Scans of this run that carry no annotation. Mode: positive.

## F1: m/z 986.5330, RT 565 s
>25%: 599.5021, 723.4871, 782.5676, 783.5728
5-25%: 146.9815, 184.0565, 265.2527, 577.5230, 600.4941, 724.5040, 782.4238, 783.4257, 783.4766, 784.5223, 784.5747, 808.5811
<5%: 724.4272

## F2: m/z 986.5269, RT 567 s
>25%: 146.9830, 599.4948, 782.5599, 783.5815
5-25%: 146.9370, 147.9860, 184.0760, 577.5193, 578.5142, 600.4929, 723.4805, 724.4481, 724.4975, 783.4262, 783.4928, 784.5795, 808.5738, 850.5836

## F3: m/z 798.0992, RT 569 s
>25%: 146.9819, 184.0734, 625.5192, 723.4948, 749.5084, 782.5712, 783.5701
5-25%: 577.5163, 599.4996, 613.5159, 626.5167, 724.5032, 737.5100, 750.5164, 784.5742, 786.5955, 787.6130, 796.5925

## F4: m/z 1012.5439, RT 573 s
>25%: 146.9840, 749.5059, 808.5806, 809.5833, 810.5675
5-25%: 468.2640, 603.5334, 625.5045, 626.5068, 724.5242, 750.5007, 750.5291, 751.4749, 782.5245, 808.3815, 876.4844, 876.5479, 877.5173

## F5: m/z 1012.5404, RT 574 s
>25%: 749.5079, 808.5838, 809.5886
5-25%: 146.9668, 146.9841, 625.4742, 625.5056, 626.5030, 627.5176, 723.4833, 749.4457, 750.4941, 751.4999, 782.5546, 808.4481, 810.5602
<5%: 603.5428, 783.5756

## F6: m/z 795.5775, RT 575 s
>25%: 146.9823, 184.0727, 599.4996, 625.5159, 723.4955, 749.5104, 782.5668, 783.5701
5-25%: 577.5134, 600.5038, 603.5265, 626.5164, 724.4974, 737.5110, 750.5142, 784.5684, 786.6025, 787.6041

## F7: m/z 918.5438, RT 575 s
>25%: 146.9807, 599.5027, 723.4849, 782.5673, 783.5711
5-25%: 577.5125, 578.5201, 600.5002, 724.4831, 782.4235, 784.5693, 808.5875
<5%: 146.9465, 164.9913, 467.2493, 526.3265, 601.5088, 725.4774

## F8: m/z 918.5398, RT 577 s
>25%: 146.9829, 599.5021, 723.4957, 782.5696, 783.5662
5-25%: 577.5192, 578.5273, 600.5054, 724.5060, 784.5743
<5%: 468.2262, 599.3847, 723.3879, 725.4681, 725.5088, 780.5616, 782.3182, 808.5692

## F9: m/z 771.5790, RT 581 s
>25%: 184.0730
5-25%: 146.9828, 185.0793, 723.4805, 760.5855, 761.5828, 771.5738
<5%: 577.5006, 599.5028, 724.5047

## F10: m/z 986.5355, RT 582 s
>25%: 146.9812, 782.5659, 783.5716
5-25%: 184.0732, 599.4999, 600.4958, 723.4937, 724.4308, 724.4960, 783.4627, 783.5114, 784.5744, 808.5435, 850.5381
<5%: 577.5051, 725.5303, 808.5985, 809.5650

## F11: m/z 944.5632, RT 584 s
>25%: 146.9830, 625.5191, 749.5106, 808.5815, 809.5941
5-25%: 603.5286, 604.5446, 626.5178, 750.5139, 810.5788
<5%: 627.5011, 749.3380, 750.4244, 751.4643, 751.5091, 751.5474, 782.5563, 782.5923

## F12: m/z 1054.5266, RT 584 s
>25%: 723.4907, 782.5690, 783.5712
5-25%: 146.9869, 184.0565, 184.0791, 577.5286, 599.4957, 723.4204, 749.5197, 782.3719, 783.3485, 783.4765, 784.5838, 808.5812
<5%: 599.4137, 724.4839, 785.5765

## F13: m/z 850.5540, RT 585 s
>25%: 146.9822, 599.4969, 723.4897, 782.5648, 783.5690
5-25%: 164.9941, 577.5178, 578.5164, 600.4992, 724.4933, 725.4911, 784.5613
<5%: 467.2422, 579.5217, 601.5049, 724.3666, 782.4025, 783.4118

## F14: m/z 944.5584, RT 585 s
>25%: 146.9808, 625.5128, 749.5007, 808.5840, 809.5900
5-25%: 184.0692, 603.5324, 604.5333, 626.5161, 749.4383, 750.5164, 751.5300, 782.5698, 810.5833
<5%: 723.4531, 783.5574, 808.2599, 809.4365

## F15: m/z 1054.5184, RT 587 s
>25%: 723.4935, 782.5643, 783.5700
5-25%: 146.9812, 184.0768, 599.5021, 625.4918, 724.4484, 724.4869, 749.4847, 783.3947, 783.4780, 784.4936, 784.5750, 808.5645, 809.6132, 850.5463
<5%: 780.5610

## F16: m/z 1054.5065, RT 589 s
>25%: 723.4925, 782.5605, 783.5701
5-25%: 146.9793, 577.5068, 578.5283, 599.4586, 724.5037, 784.5817, 808.5745, 809.5807, 809.6278, 851.5366
<5%: 146.9438, 749.5306, 782.3220, 785.5591, 810.5828

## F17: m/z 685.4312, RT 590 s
>25%: 685.4304
<5%: 683.5317

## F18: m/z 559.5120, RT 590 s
>25%: 559.5147
5-25%: 559.4246
<5%: 558.4777, 559.3127, 559.3784

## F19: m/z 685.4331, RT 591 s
>25%: 685.4337
<5%: 683.5040

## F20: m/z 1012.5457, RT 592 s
>25%: 808.5773, 809.5930
5-25%: 146.9795, 603.5279, 625.5142, 626.4899, 749.4023, 749.5065, 750.5063, 782.5155, 782.5613, 783.5736, 808.4060, 809.4722, 810.5184, 810.5990, 876.5770
<5%: 603.4886

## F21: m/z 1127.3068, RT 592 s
>25%: 184.0731, 782.5609, 783.5764, 808.5786, 809.5826
5-25%: 184.0518, 723.5004, 749.5071, 782.4498, 783.4799, 784.5715, 785.5888, 786.6002, 787.5195, 809.4220, 810.5781, 850.5665, 876.5947

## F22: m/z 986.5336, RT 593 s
>25%: 723.4946, 782.5694, 783.5730
5-25%: 146.9819, 184.0790, 577.5165, 599.4979, 600.4937, 724.4958, 783.4854, 784.5807, 850.5369
<5%: 146.9484, 577.4764, 725.4968, 784.5251, 808.5762, 809.5916

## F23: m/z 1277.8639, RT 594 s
>25%: 782.5674, 783.5768, 808.5775, 809.5714, 850.5506, 851.5668
5-25%: 723.4631, 780.5499, 782.3230, 782.3666, 782.4297, 783.4652, 784.5758, 808.4329, 810.5939, 850.4007, 876.5880, 877.5794

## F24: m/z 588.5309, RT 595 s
>25%: 588.5309

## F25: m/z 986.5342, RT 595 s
>25%: 146.9827, 782.5716, 783.5774
5-25%: 577.5066, 599.4438, 599.5029, 600.4869, 723.4923, 724.4839, 782.3854, 783.4430, 784.5747, 808.5767
<5%: 421.2314, 723.4034, 725.4993, 749.5001, 850.5752

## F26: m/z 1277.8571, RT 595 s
>25%: 782.5687, 783.5649, 808.5905, 809.5991, 850.5534
5-25%: 723.5074, 749.4774, 780.5522, 782.4368, 783.4788, 784.5708, 785.5815, 807.5632, 810.5875, 850.4374, 851.5526, 876.5839, 877.5794

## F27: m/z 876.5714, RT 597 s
>25%: 146.9817, 625.5104, 749.5063, 750.5160, 808.5831, 809.5902
5-25%: 603.5348, 604.5427, 626.5147, 751.5116, 810.5948
<5%: 164.9906, 184.0737, 465.2259, 627.5235, 750.3661, 808.3899, 809.4433

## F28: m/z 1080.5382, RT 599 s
>25%: 808.5847, 809.5910
5-25%: 146.9815, 421.2278, 600.4995, 625.5070, 723.4565, 723.4973, 749.5023, 750.5032, 782.4710, 782.5671, 783.5754, 810.5762, 876.5672
<5%: 603.5553, 626.5323, 811.6401

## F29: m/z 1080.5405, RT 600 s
>25%: 808.5888, 809.5908
5-25%: 146.9810, 184.0770, 603.5099, 604.5275, 625.5305, 626.5010, 723.4996, 724.5123, 749.5101, 750.5208, 782.5495, 783.5876, 810.5648, 810.6075, 876.5831, 877.5699

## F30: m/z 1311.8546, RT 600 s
>25%: 782.5677, 783.5695, 808.5826
5-25%: 750.5225, 784.5727, 808.4224, 808.4893, 809.5045, 809.5836, 810.5898, 832.5891, 833.5528, 850.4824, 850.5499, 851.5732, 876.5057, 877.5667, 987.5936

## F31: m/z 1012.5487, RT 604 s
>25%: 749.5026, 808.5834, 809.5930
5-25%: 146.9810, 603.5294, 604.5257, 625.5150, 626.5284, 750.5098, 751.5123, 782.5108, 782.5715, 783.5311, 808.3619, 810.5964, 876.5776
<5%: 749.3228, 877.5427

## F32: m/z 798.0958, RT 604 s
>25%: 146.9816, 184.0718, 599.4975, 625.5163, 723.4934, 749.5034, 750.5145, 782.5666, 783.5804, 796.5829
5-25%: 591.5365, 600.5059, 626.5206, 724.4786, 737.5180, 784.5697, 786.5947, 787.6088

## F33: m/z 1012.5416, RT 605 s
>25%: 808.5848, 809.5861
5-25%: 146.9839, 603.5328, 625.5033, 626.5223, 627.5288, 723.4786, 749.5091, 750.5073, 782.5450, 810.5455, 810.5966, 876.5659
<5%: 626.4650, 783.5577, 808.4122, 878.5675

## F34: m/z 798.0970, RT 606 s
>25%: 146.9808, 184.0724, 599.5047, 625.5154, 723.4941, 749.5099, 782.5673, 783.5699, 796.5816
5-25%: 577.5154, 600.5057, 603.5438, 613.5239, 626.5233, 724.4971, 737.5195, 750.5145, 786.5980

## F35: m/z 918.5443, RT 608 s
>25%: 146.9820, 599.5004, 723.4951, 782.5675, 783.5706
5-25%: 577.5151, 578.5178, 600.5002, 724.4910, 784.5702
<5%: 146.9464, 164.9906, 577.4362, 579.5379, 601.4922, 725.5131, 783.3756, 808.5723

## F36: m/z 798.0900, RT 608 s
>25%: 146.9826, 184.0749, 599.5010, 625.5136, 723.4889, 749.5156, 782.5732, 783.5703, 796.5833
5-25%: 577.5181, 600.5057, 603.5422, 613.5107, 626.5272, 724.4911, 737.5134, 750.5164, 784.5728

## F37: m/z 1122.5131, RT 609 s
>25%: 782.5667, 783.5695
5-25%: 146.9852, 184.0715, 226.9554, 599.5063, 600.4997, 625.5231, 723.4947, 724.4774, 724.5109, 750.4650, 783.4110, 784.5838, 808.5925, 809.5992, 850.5437, 851.5800

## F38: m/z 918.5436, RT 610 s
>25%: 146.9823, 599.4956, 723.4899, 782.5611, 783.5709
5-25%: 577.5167, 578.5208, 600.5095, 724.4902, 783.4840, 784.5728
<5%: 577.4468, 599.3699, 600.4534, 601.5071, 723.2831, 725.4993, 782.3497

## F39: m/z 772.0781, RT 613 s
>25%: 184.0729
5-25%: 146.9826, 723.4929, 760.5886
<5%: 185.0711, 226.9558, 599.5089, 723.4336, 724.4869, 760.4726, 761.5767, 770.5601

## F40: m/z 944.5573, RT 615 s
>25%: 146.9816, 625.5185, 749.5068, 808.5839, 809.5844
5-25%: 164.9922, 603.5289, 604.5348, 626.5195, 750.5184, 751.5197, 782.5560, 783.5657, 808.4169, 810.5869
<5%: 599.5057, 750.4163, 809.4399

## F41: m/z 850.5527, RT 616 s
>25%: 146.9817, 577.5178, 599.5015, 600.5045, 723.4941, 782.5654, 783.5719
5-25%: 164.9951, 578.5219, 601.5105, 724.4928, 784.5741
<5%: 467.2501, 599.3663, 725.4054, 725.4893, 780.5447, 785.5812

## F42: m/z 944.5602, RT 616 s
>25%: 146.9822, 625.5223, 749.5128, 750.5163, 808.5804, 809.5855
5-25%: 603.5361, 626.5156, 782.5646, 808.4275, 810.5942
<5%: 604.5377, 625.4107, 626.4551, 627.5371, 751.5102, 809.3785, 811.5737

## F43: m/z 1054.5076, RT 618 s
>25%: 782.5605, 783.5652
5-25%: 783.4281, 784.5361, 808.5811, 850.5453, 851.5439, 918.5494
<5%: 723.4568, 723.4971, 780.5226, 782.3933, 785.5634, 809.5739, 851.4846, 919.5226, 919.5667, 920.5366

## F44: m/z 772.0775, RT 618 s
>25%: 184.0726
5-25%: 146.9799, 723.4879, 760.5768, 761.5908
<5%: 185.0773, 599.4999, 600.5099, 711.4821, 761.5457, 770.5584

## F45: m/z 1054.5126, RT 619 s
>25%: 782.5556, 783.5674
5-25%: 723.4803, 724.4794, 783.4548, 784.5764, 808.5797, 809.5759, 850.4202, 850.5062, 850.5636, 851.5420
<5%: 780.5417, 783.4162, 809.4736, 918.5173, 918.5588, 919.5573

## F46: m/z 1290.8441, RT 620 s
>25%: 782.5551, 783.5846, 808.5801, 809.5778
5-25%: 782.4181, 783.5591, 784.5377, 808.4584, 809.4832, 810.5651, 810.6156, 811.5868, 850.5405, 851.5562, 852.5737, 876.4882, 876.5607, 877.5775

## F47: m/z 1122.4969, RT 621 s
>25%: 782.5633, 783.5729
5-25%: 146.9773, 184.0803, 599.4960, 723.4926, 724.5038, 783.4327, 784.5648, 808.5009, 808.5721, 809.5859, 810.5825, 850.5608, 851.5365
<5%: 723.4319, 723.5411, 749.4868

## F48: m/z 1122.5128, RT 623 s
>25%: 782.5702, 783.5684
5-25%: 146.9806, 600.5005, 723.3915, 723.4839, 724.4721, 749.4352, 782.3890, 782.4460, 784.5455, 808.5695, 809.5824, 810.6041, 850.5554, 851.5782, 876.5259
<5%: 852.5479

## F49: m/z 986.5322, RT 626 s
>25%: 146.9808, 723.5013, 782.5676, 783.5701
5-25%: 577.5212, 599.4348, 599.4965, 600.4942, 724.4926, 784.5858, 850.5215
<5%: 164.9889, 184.0761, 239.2391, 578.5024, 782.3832, 808.5668, 850.5712

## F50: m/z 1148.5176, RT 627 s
>25%: 184.0716, 760.5934, 782.5653, 783.5717, 808.5854, 809.5981
5-25%: 146.9799, 577.4875, 599.5120, 723.4793, 724.4983, 749.5090, 761.5544, 762.5985, 808.4818, 810.5735, 876.5724, 877.5213

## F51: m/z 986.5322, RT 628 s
>25%: 723.4927, 782.5659, 783.5623
5-25%: 146.9818, 577.5086, 599.5004, 600.4941, 724.4877, 782.4371, 783.4512, 784.5750
<5%: 600.4528, 723.3607, 725.4980, 808.5811, 850.5078, 850.5500, 851.5450

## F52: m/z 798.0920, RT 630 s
>25%: 146.9811, 184.0733, 599.4938, 625.5106, 723.4941, 749.5049, 782.5632, 783.5671, 796.5818
5-25%: 577.5217, 603.5333, 613.5125, 626.5193, 724.4855, 737.4925, 750.5173, 784.5546, 786.6069

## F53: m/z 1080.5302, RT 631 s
>25%: 782.5722, 808.5833, 809.5819, 876.5731
5-25%: 783.5722, 810.5889, 850.5695, 877.5623, 944.4940
<5%: 600.5092, 782.4589, 783.5045, 784.5552, 809.4542, 921.3787, 944.6129, 945.5276, 945.5963

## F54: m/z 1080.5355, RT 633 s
>25%: 808.5851, 809.5768
5-25%: 146.9802, 625.5186, 626.5255, 723.4972, 749.5065, 750.4866, 782.5664, 783.5597, 808.4057, 810.5836, 876.5277, 877.5762
<5%: 164.9965, 603.5383, 749.3760, 784.5916

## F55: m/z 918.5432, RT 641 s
>25%: 146.9824, 723.4972, 782.5697, 783.5689
5-25%: 577.5079, 578.5184, 599.5014, 600.5079, 723.3792, 724.5026, 784.5731
<5%: 164.9924, 577.4513, 601.5063, 725.4579, 725.5059, 782.3248, 783.4318

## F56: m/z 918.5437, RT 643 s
>25%: 146.9815, 599.4980, 723.4936, 782.5689, 783.5708
5-25%: 577.5220, 578.5245, 599.4171, 600.4999, 724.4935, 725.4997, 784.5739
<5%: 164.9967, 601.5139, 724.3789, 783.4049, 785.5794, 850.5312

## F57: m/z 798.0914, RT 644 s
>25%: 146.9824, 184.0730, 625.5038, 723.4997, 749.5089, 782.5663, 783.5712, 796.5857
5-25%: 577.5200, 599.4988, 603.5344, 613.5204, 626.5090, 724.4971, 737.5016, 750.5118, 784.5727, 786.6019

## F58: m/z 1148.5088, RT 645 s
>25%: 146.9793, 184.0745, 782.5689, 783.5767, 808.5826, 809.5892
5-25%: 599.5002, 626.4913, 724.4734, 749.5013, 750.5218, 760.5927, 761.5819, 810.5962, 876.4657, 876.5949, 877.5454, 877.6020

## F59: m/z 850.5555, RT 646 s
>25%: 146.9820, 599.5013, 723.4948, 782.5660, 783.5687
5-25%: 467.2535, 577.5193, 578.5219, 600.5042, 601.5103, 724.4966, 725.5059, 784.5764
<5%: 239.2380, 441.2336, 724.3997, 725.4669, 784.4739

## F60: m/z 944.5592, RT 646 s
>25%: 146.9823, 625.5116, 749.5116, 808.5885, 809.5831
5-25%: 603.5283, 626.5219, 750.5176, 751.5244, 809.5001, 810.5961, 811.6126
<5%: 604.5333, 626.4728, 749.3827, 782.5622, 808.3515, 876.5619

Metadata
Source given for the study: animalia
Acquired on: maXis
Preparation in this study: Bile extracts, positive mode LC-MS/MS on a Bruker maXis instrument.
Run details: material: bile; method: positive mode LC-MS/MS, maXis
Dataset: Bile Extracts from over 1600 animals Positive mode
